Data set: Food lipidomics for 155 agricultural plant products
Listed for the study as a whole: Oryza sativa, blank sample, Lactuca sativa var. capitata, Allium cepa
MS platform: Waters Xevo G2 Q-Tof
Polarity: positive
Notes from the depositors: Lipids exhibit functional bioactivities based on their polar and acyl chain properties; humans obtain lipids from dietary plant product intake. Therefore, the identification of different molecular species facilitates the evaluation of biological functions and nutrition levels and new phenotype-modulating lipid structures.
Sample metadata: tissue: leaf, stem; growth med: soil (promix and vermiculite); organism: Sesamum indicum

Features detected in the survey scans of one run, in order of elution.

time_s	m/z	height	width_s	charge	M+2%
23	191.144	2.8e2	5	-	-
24	371.113	1.1e3	7	-	-
24	188.105	5.3e2	6	-	-
24	381.096	4.2e2	4	-	-
24	336.048	4.0e2	2	-	-
24	293.024	3.9e2	2	-	-
24	334.049	3.0e2	4	-	-
25	668.439	1.2e3	8	-	-
25	669.433	5.8e2	6	-	-
25	503.329	4.0e2	7	-	-
25	483.310	4.0e2	9	-	-
25	372.184	3.4e2	3	-	-
25	642.229	2.8e2	3	-	-
25	305.115	7.6e2	2	-	-
25	295.132	5.7e2	8	-	-
25	561.341	5.7e2	8	-	-
25	215.035	3.4e2	2	-	-
25	562.334	3.2e2	3	-	-
26	323.128	1.4e3	8	1	-
26	370.099	3.3e2	4	-	-
26	489.359	7.7e2	2	-	-
26	358.168	6.3e2	6	-	-
26	188.957	3.6e2	10	-	-
26	273.089	3.4e2	9	-	-
27	369.088	1.1e3	7	-	-
27	200.134	4.3e2	3	-	-
27	358.158	6.8e2	6	-	-
27	363.115	3.8e2	3	-	-
27	211.134	3.1e2	7	-	-
27	155.971	3.1e2	8	-	-
28	285.200	5.1e2	5	-	-
29	354.107	4.2e2	5	-	-
29	232.131	7.5e2	4	-	-
29	324.135	3.1e2	4	-	-
30	369.096	1.2e3	8	-	-
30	255.159	5.6e2	8	-	-
30	353.101	1.6e3	9	-	-
30	305.116	8.5e2	4	-	-
30	345.102	5.3e2	4	-	-
30	275.208	2.9e2	3	-	-
30	485.320	2.9e2	5	-	-
31	295.128	7.0e2	4	-	-
31	215.158	6.3e2	5	-	-
31	147.931	5.9e2	10	-	-
31	197.003	4.4e2	4	-	-
31	339.275	3.8e2	3	-	-
31	146.980	3.0e2	4	-	-
31	364.078	2.8e2	4	-	-
32	144.981	3.5e2	5	-	-
32	341.144	2.7e2	6	-	-
32	235.167	2.7e2	4	-	-
32	522.369	3.1e2	4	-	-
32	370.091	2.9e2	4	-	-
33	487.341	4.6e2	12	-	-
33	332.098	4.4e2	4	-	-
33	267.185	3.5e2	4	-	-
33	204.137	3.1e2	8	-	-
33	149.025	3.0e2	5	-	-
34	309.118	7.9e2	3	-	-
34	249.205	6.6e2	4	-	-
34	355.108	3.3e2	3	-	-
34	487.331	2.8e2	4	-	-
34	327.202	3.5e2	2	-	-
35	249.203	6.7e2	6	-	-
36	149.928	3.7e2	4	-	-
36	269.201	9.1e2	4	-	-
36	268.190	5.4e2	5	-	-
36	309.113	4.7e2	8	-	-
36	451.318	3.2e2	7	-	-
36	275.199	2.7e2	5	-	-
37	239.119	4.3e2	5	-	-
38	172.166	5.3e2	4	-	-
38	485.335	3.4e2	4	-	-
39	327.207	6.7e2	4	-	-
39	354.108	4.2e2	3	-	-
39	185.108	2.9e2	3	-	-
39	369.096	1.2e3	7	-	-
39	267.180	5.8e2	4	-	-
39	172.173	4.5e2	4	-	-
39	199.170	2.9e2	5	-	-
39	188.955	7.7e2	6	-	-
39	144.980	4.9e2	1	-	-
40	214.153	5.0e2	2	-	-
40	309.109	3.8e2	5	-	-
40	237.047	4.7e2	1	-	-
40	370.096	3.5e2	2	-	-
40	163.113	2.7e2	1	-	-
41	149.020	3.1e2	1	-	-
41	327.202	3.1e2	2	-	-
41	325.143	1.1e3	6	-	-
41	170.133	3.0e2	2	-	-
42	147.931	6.7e2	6	-	-
42	354.098	3.9e2	3	1	-
42	288.286	4.0e2	2	-	-
42	469.324	3.1e2	1	-	-
42	267.184	8.8e2	2	-	-
42	214.151	7.6e2	1	-	-
42	289.125	6.2e2	3	-	-
42	170.129	4.2e2	11	-	-
42	214.161	3.3e2	3	-	-
43	353.105	1.0e3	2	-	-
43	188.958	6.5e2	2	-	-
43	190.959	4.5e2	8	-	-
43	370.102	3.7e2	3	-	-
43	293.207	2.9e2	3	-	-
43	283.180	3.4e2	3	-	-
43	504.369	3.2e2	2	-	-
43	485.325	3.1e2	3	-	-
43	545.346	3.1e2	5	-	-
44	347.122	7.3e2	2	-	-
44	485.317	3.8e2	5	-	-
44	288.291	6.3e2	4	-	-
44	617.414	3.8e2	2	-	-
44	307.131	1.7e3	5	-	-
44	451.319	6.0e2	3	-	-
44	479.127	4.1e2	1	-	-
44	170.126	3.1e2	1	-	-
44	325.131	3.0e2	2	-	-
45	351.241	4.1e2	3	-	-
45	182.125	3.5e2	2	-	-
45	369.096	1.3e3	4	-	-
45	307.134	1.2e3	4	-	-
45	452.323	3.1e2	3	-	-
45	170.131	4.9e2	3	-	-
45	479.117	4.8e2	1	-	-
45	199.168	3.9e2	2	-	-
46	202.121	1.1e3	4	-	-
46	228.067	8.9e2	6	-	-
47	343.217	5.4e2	1	-	-
47	257.162	3.4e2	2	-	-
47	144.983	4.2e2	6	-	-
47	301.093	4.1e2	2	-	-
47	617.425	3.7e2	3	-	-
47	218.153	1.1e3	6	-	-
47	188.955	7.7e2	2	-	-
48	469.325	7.4e2	3	-	-
48	562.373	5.0e2	3	-	-
48	270.198	3.2e2	3	-	-
49	354.104	1.3e3	8	-	-
49	202.123	1.1e3	3	-	-
49	169.130	3.7e2	3	-	-
49	300.095	7.3e2	6	-	-
49	354.282	3.5e2	2	-	-
50	171.148	6.7e2	6	-	-
50	451.328	5.9e2	2	-	-
50	190.952	4.6e2	4	-	-
50	147.931	8.4e2	4	-	-
50	487.339	9.1e2	4	-	-
50	288.288	6.7e2	7	-	-
50	509.334	4.8e2	2	-	-
51	188.951	6.4e2	2	-	-
51	182.983	4.0e2	1	-	-
51	311.155	3.2e2	2	-	-
51	488.348	3.7e2	5	-	-
51	472.338	6.0e2	2	-	-
51	149.933	4.6e2	2	-	-
51	270.203	3.9e2	3	-	-
51	391.277	2.7e2	4	-	-
51	399.195	3.3e2	2	-	-
52	520.405	7.0e2	3	1	-
52	197.005	3.2e2	2	-	-
52	451.320	1.6e3	8	-	-
52	548.428	7.2e2	2	-	-
52	228.071	5.8e2	2	-	-
52	433.308	3.3e2	2	-	-
52	469.332	1.2e3	10	-	-
52	435.331	5.6e2	6	-	-
52	512.342	4.9e2	7	-	-
52	182.123	9.7e2	5	-	-
52	508.388	5.8e2	2	-	-
52	408.328	3.1e2	3	-	-
53	534.392	2.8e2	4	-	-
53	211.127	2.7e2	6	-	-
54	190.958	5.9e2	13	-	-
54	470.331	4.2e2	7	-	-
54	170.132	3.2e2	8	-	-
54	354.095	4.6e2	6	-	-
55	251.193	4.1e2	6	-	-
55	209.152	2.8e2	7	-	-
56	520.397	1.1e3	6	-	-
56	149.930	6.7e2	10	-	-
56	220.166	6.0e2	3	-	-
56	275.200	5.6e2	9	-	-
57	229.173	4.0e2	6	-	-
58	294.206	8.8e2	8	-	-
58	277.180	4.2e2	10	-	-
59	512.353	6.0e2	9	-	-
60	520.403	1.2e3	11	1	-
60	435.283	8.2e2	5	-	-
60	317.196	7.4e2	7	-	-
60	155.972	5.6e2	4	-	-
60	203.107	3.3e2	5	-	-
60	190.959	5.4e2	9	-	-
60	294.214	5.3e2	10	-	-
60	188.959	5.1e2	14	-	-
60	220.172	4.7e2	6	-	-
60	147.934	3.5e2	5	-	-
60	149.023	3.2e2	12	-	-
61	999.695	1.2e3	5	-	-
61	221.114	1.0e3	6	-	-
61	978.720	8.7e2	7	1	-
61	220.169	6.6e2	5	-	-
61	534.418	5.9e2	8	-	-
61	423.324	5.1e2	5	-	-
61	125.096	4.8e2	6	-	-
62	548.432	5.4e2	10	-	-
62	205.157	5.1e2	7	-	-
62	409.343	4.2e2	6	-	-
63	977.701	1.2e3	9	-	-
63	1000.704	7.7e2	7	-	-
63	267.177	6.4e2	3	-	-
63	182.984	2.7e2	7	-	-
63	283.184	6.6e2	8	-	-
63	341.245	4.2e2	12	-	-
63	249.188	3.3e2	8	-	-
63	284.176	3.0e2	3	-	-
64	512.341	8.2e2	7	-	-
64	473.337	4.1e2	4	-	-
64	219.173	3.2e2	9	-	-
64	534.427	3.1e2	4	-	-
64	354.106	8.9e2	8	-	-
64	391.260	4.7e2	7	-	-
65	507.386	1.4e3	4	-	-
65	283.180	1.0e3	8	-	-
65	190.954	4.6e2	9	-	-
65	521.411	3.1e2	5	-	-
66	435.327	1.4e3	4	-	-
66	604.390	3.0e2	6	-	-
66	408.298	2.8e2	5	-	-
66	170.131	4.1e2	4	-	-
66	369.136	3.7e2	6	-	-
66	235.164	2.7e2	4	-	-
67	364.276	3.2e2	8	-	-
67	548.415	3.7e2	2	-	-
67	111.091	3.1e2	2	-	-
68	454.321	1.2e3	2	-	-
68	343.259	2.7e2	4	-	-
68	267.182	7.1e2	2	-	-
68	355.114	3.1e2	4	-	-
68	171.141	3.0e2	3	-	-
68	601.427	6.2e2	2	-	-
69	149.930	5.8e2	2	-	-
69	269.203	5.6e2	6	-	-
69	323.184	4.4e2	3	-	-
69	199.169	3.7e2	2	-	-
70	347.240	7.3e2	5	-	-
70	190.961	4.7e2	1	-	-
70	297.195	9.6e2	2	-	-
70	277.219	6.1e2	2	-	-
70	147.931	5.7e2	5	-	-
71	268.189	4.7e2	2	-	-
71	561.325	3.1e2	3	-	-
71	149.931	1.1e3	6	-	-
71	277.215	6.0e2	4	-	-
71	267.185	6.5e2	5	-	-
71	225.149	3.2e2	4	-	-
71	487.342	2.7e2	3	-	-
71	601.418	5.9e2	4	-	-
71	111.090	3.1e2	3	-	-
72	181.125	3.6e2	3	-	-
72	215.021	3.5e2	1	-	-
72	281.191	4.4e2	2	-	-
72	321.118	3.0e2	2	-	-
73	391.271	4.0e2	2	-	-
73	326.190	7.1e2	2	-	-
73	196.997	4.3e2	3	-	-
73	155.976	2.9e2	8	-	-
73	170.129	5.4e2	4	-	-
74	326.144	7.1e2	6	-	-
74	162.065	3.0e2	1	-	-
74	197.008	3.7e2	2	-	-
74	114.092	2.8e2	3	-	-
74	694.403	4.5e2	5	-	-
74	633.413	3.1e2	1	-	-
74	200.198	4.6e2	3	-	-
74	373.250	4.1e2	2	-	-
75	353.097	4.8e2	4	-	-
75	368.190	2.9e2	3	-	-
75	331.102	8.7e2	5	-	-
75	616.184	8.4e2	7	1	-
75	171.149	6.4e2	5	-	-
75	188.950	4.4e2	3	-	-
75	327.236	3.7e2	4	-	-
75	368.180	3.7e2	4	-	-
75	269.191	2.9e2	3	-	-
76	340.159	7.6e2	4	-	-
76	269.196	7.2e2	5	-	-
76	326.196	7.0e2	4	1	-
76	473.357	2.7e2	4	-	-
76	471.343	1.1e3	9	-	-
76	267.178	5.9e2	9	-	-
76	331.097	4.5e2	4	-	-
76	207.161	3.3e2	4	-	-
76	181.121	3.1e2	6	-	-
76	489.356	1.4e3	8	1	-
76	207.049	8.6e2	5	-	-
76	353.104	2.8e2	3	-	-
77	279.160	1.0e3	7	-	-
77	506.379	7.1e2	5	-	-
77	205.086	6.7e2	7	-	-
77	694.411	5.0e2	3	-	-
78	1013.290	5.2e2	3	-	-
78	211.142	3.4e2	3	-	-
78	295.107	3.2e2	5	-	-
78	150.019	2.8e2	5	-	-
79	167.033	5.1e2	4	-	-
79	511.322	7.6e2	3	-	-
79	190.960	4.7e2	5	-	-
79	144.983	2.8e2	8	-	-
80	317.289	6.8e2	6	-	-
80	209.079	4.3e2	8	-	-
80	383.263	4.2e2	6	-	-
80	191.069	3.9e2	6	-	-
80	177.056	3.2e2	6	-	-
80	1013.552	4.6e2	3	2	-
81	283.176	1.4e3	4	-	-
81	188.955	5.9e2	4	-	-
81	225.104	4.9e2	4	-	-
81	316.322	3.7e2	7	-	-
81	1013.804	3.5e2	3	-	-
81	199.170	3.4e2	7	-	-
82	453.322	4.1e2	3	-	-
82	616.165	3.9e2	4	-	-
82	695.395	3.6e2	3	-	-
84	171.139	3.6e2	2	-	-
84	282.172	1.3e3	2	-	-
84	199.167	3.0e2	4	-	-
85	635.391	1.2e3	5	1	-
85	181.122	4.5e2	5	-	-
85	518.322	1.4e3	9	1	12
85	269.202	7.4e2	6	1	-
85	602.430	4.3e2	3	-	-
85	583.429	3.6e2	2	-	-
86	636.402	4.6e2	2	-	-
86	277.226	4.6e2	2	-	-
86	618.424	4.4e2	5	-	-
86	453.334	4.2e2	3	-	-
86	169.132	3.3e2	2	-	-
86	616.183	2.8e2	2	-	-
87	171.153	4.3e2	2	-	-
87	305.190	3.4e2	1	-	-
87	295.243	2.8e2	3	-	-
87	616.410	2.8e2	1	-	-
88	170.130	5.5e2	5	-	-
88	199.170	4.0e2	5	-	-
88	601.420	1.0e3	6	1	-
88	277.219	7.2e2	2	-	-
88	1013.068	4.6e2	1	-	-
88	279.236	3.2e2	2	-	-
89	1009.789	4.0e2	4	-	-
89	188.959	6.4e2	4	-	-
89	1009.810	4.1e2	2	-	-
89	717.417	3.9e2	2	-	-
89	583.419	3.7e2	4	-	-
89	643.240	2.9e2	2	-	-
89	207.173	2.7e2	2	-	-
89	295.228	3.5e2	5	-	-
90	221.156	8.2e2	3	-	-
90	183.104	2.7e2	2	-	-
90	277.216	7.4e2	2	-	-
90	1013.292	2.7e2	2	-	-
91	602.430	3.3e2	2	-	-
91	357.202	2.7e2	2	-	-
91	497.315	6.1e2	3	-	-
91	537.294	5.4e2	1	-	-
91	212.127	4.8e2	5	-	-
91	188.956	4.0e2	2	-	-
91	411.281	6.4e2	4	-	-
91	167.102	5.6e2	2	-	-
91	149.022	3.4e2	4	-	-
91	734.463	3.0e2	2	-	-
91	129.101	2.8e2	3	-	-
91	532.346	7.4e2	7	-	-
91	190.956	4.4e2	5	-	-
91	456.352	3.8e2	4	-	-
92	391.264	9.0e2	4	-	-
92	181.121	4.1e2	4	-	-
92	546.364	3.4e2	4	-	-
92	1009.533	2.8e2	3	-	-
92	602.441	2.8e2	3	-	-
92	171.152	5.0e2	2	-	-
92	537.303	4.8e2	2	1	-
92	497.331	2.8e2	2	-	-
92	633.417	3.3e2	2	-	-
93	437.342	9.8e2	3	-	-
93	600.421	6.0e2	5	-	-
93	111.093	2.7e2	2	-	-
93	171.144	5.1e2	5	-	-
93	207.173	3.8e2	2	-	-
93	599.413	9.3e2	3	-	-
93	299.203	4.0e2	3	-	-
93	601.431	1.1e3	4	-	-
93	188.958	8.2e2	8	-	-
93	329.208	3.8e2	2	-	-
94	392.264	3.4e2	1	-	-
94	358.204	4.2e2	1	-	-
94	585.428	3.1e2	2	-	-
94	171.147	7.1e2	1	-	-
94	163.037	3.8e2	4	-	-
94	181.125	3.3e2	2	-	-
